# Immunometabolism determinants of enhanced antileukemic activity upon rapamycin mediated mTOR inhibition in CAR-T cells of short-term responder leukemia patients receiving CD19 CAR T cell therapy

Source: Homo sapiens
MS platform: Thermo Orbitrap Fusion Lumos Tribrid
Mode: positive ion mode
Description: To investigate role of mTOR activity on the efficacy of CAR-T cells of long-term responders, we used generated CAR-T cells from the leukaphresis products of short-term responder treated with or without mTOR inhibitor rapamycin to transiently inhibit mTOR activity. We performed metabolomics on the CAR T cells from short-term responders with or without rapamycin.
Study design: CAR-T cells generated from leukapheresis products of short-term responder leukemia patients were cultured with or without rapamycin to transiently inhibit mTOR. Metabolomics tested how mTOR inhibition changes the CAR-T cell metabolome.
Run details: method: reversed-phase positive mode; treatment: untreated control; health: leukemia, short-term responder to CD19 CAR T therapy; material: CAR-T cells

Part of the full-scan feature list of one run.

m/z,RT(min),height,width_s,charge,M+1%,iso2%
128.019,5.77,4.6e5,10,-,-,-
102.970,5.81,7.3e5,20,-,-,-
143.959,5.81,4.8e5,4,-,-,-
137.132,5.84,5.9e5,3,-,-,-
110.009,5.85,3.4e5,37,-,-,-
140.982,5.85,3.0e5,12,-,-,-
107.950,5.87,5.5e5,8,-,-,-
143.959,5.90,5.6e5,2,-,-,-
128.019,5.93,5.0e5,3,-,-,-
143.959,5.93,4.8e5,9,-,-,-
125.986,5.99,8.3e5,21,-,-,-
128.019,6.00,4.4e5,7,-,-,-
137.132,6.02,6.3e5,3,-,-,-
136.953,6.03,1.1e6,96,-,-,-
113.964,6.07,2.2e6,6,-,-,-
146.938,6.07,6.9e5,64,-,-,-
139.963,6.07,4.9e5,22,-,-,-
164.948,6.08,7.0e5,57,-,-,-
163.940,6.09,2.2e6,93,-,-,-
102.970,6.09,7.1e5,6,-,-,-
329.142,6.09,4.4e5,13,-,-,-
107.950,6.12,5.2e5,11,-,-,-
137.132,6.17,6.5e5,8,-,-,-
107.950,6.18,5.2e5,6,-,-,-
140.982,6.21,3.0e5,6,-,-,-
118.086,6.24,1.5e6,14,-,-,-
299.062,6.24,1.1e6,286,-,-,-
245.230,6.24,9.0e5,240,-,-,-
113.964,6.25,1.7e6,14,-,-,-
102.970,6.28,7.9e5,6,-,-,-
107.950,6.28,5.1e5,2,-,-,-
128.019,6.28,5.0e5,14,-,-,-
123.080,6.28,4.9e5,26,-,-,-
121.084,6.29,3.1e5,27,-,-,-
137.132,6.33,6.6e5,12,-,-,-
102.970,6.36,8.0e5,7,-,-,-
107.950,6.40,5.2e5,5,-,-,-
113.964,6.42,1.3e6,10,-,-,-
389.112,6.43,7.3e5,444,-,-,-
137.132,6.43,6.7e5,4,-,-,-
128.019,6.47,3.8e5,2,-,-,-
102.970,6.49,7.5e5,7,-,-,-
123.080,6.50,4.4e5,9,-,-,-
137.132,6.51,6.3e5,4,-,-,-
118.086,6.53,1.5e6,22,-,-,-
107.950,6.53,5.5e5,5,-,-,-
126.951,6.54,4.7e5,53,-,-,-
128.019,6.55,4.5e5,6,-,-,-
113.964,6.59,1.4e6,6,-,-,-
358.068,6.60,3.8e5,166,-,-,-
153.127,6.66,1.2e6,42,-,-,-
123.080,6.66,4.9e5,13,-,-,-
128.019,6.66,4.3e5,9,-,-,-
118.086,6.67,1.3e6,4,-,-,-
107.950,6.68,5.5e5,4,-,-,-
137.132,6.69,6.3e5,4,-,-,-
126.950,6.72,4.3e5,9,-,-,-
118.086,6.74,1.4e6,5,-,-,-
137.132,6.74,6.1e5,4,-,-,-
113.964,6.76,1.4e6,14,-,-,-
128.951,6.76,5.7e5,13,-,-,-
373.081,6.77,6.9e5,285,-,-,-
138.986,6.83,4.0e5,101,-,-,-
115.970,6.83,3.1e5,15,-,-,-
137.132,6.85,6.7e5,6,-,-,-
102.970,6.86,8.0e5,10,-,-,-
153.127,6.88,1.1e6,53,-,-,-
467.801,6.88,4.5e5,10,-,-,-
126.950,6.89,4.6e5,6,-,-,-
137.132,6.91,6.1e5,4,-,-,-
115.970,6.96,3.1e5,16,-,-,-
137.132,6.97,6.2e5,2,-,-,-
123.080,7.00,4.6e5,30,-,-,-
153.956,7.02,3.9e5,157,-,-,-
213.923,7.03,7.6e5,158,-,-,-
128.019,7.03,4.4e5,7,-,-,-
102.970,7.04,9.0e5,12,-,-,-
137.132,7.07,6.3e5,6,-,-,-
128.019,7.11,4.4e5,10,-,-,-
125.986,7.17,8.2e5,16,-,-,-
107.950,7.18,5.3e5,4,-,-,-
126.951,7.18,5.0e5,33,-,-,-
299.080,7.19,3.2e5,169,-,-,-
137.132,7.22,6.6e5,7,-,-,-
357.067,7.27,1.6e6,283,-,-,-
113.964,7.27,1.4e6,24,1,4,3
224.063,7.27,6.2e5,165,1,9,-
107.950,7.27,5.4e5,6,-,-,-
102.970,7.30,8.2e5,9,-,-,-
137.132,7.34,6.5e5,8,-,-,-
123.080,7.34,4.2e5,10,-,-,-
115.970,7.34,3.0e5,7,-,-,-
331.148,7.35,3.2e5,29,-,-,-
374.099,7.36,1.7e6,298,-,-,-
118.086,7.36,1.7e6,36,-,-,-
113.964,7.37,1.3e6,8,-,-,-
102.970,7.37,8.2e5,4,-,-,-
194.944,7.37,4.6e5,166,-,-,-
204.928,7.37,3.8e5,175,-,-,-
115.970,7.37,3.0e5,4,-,-,-
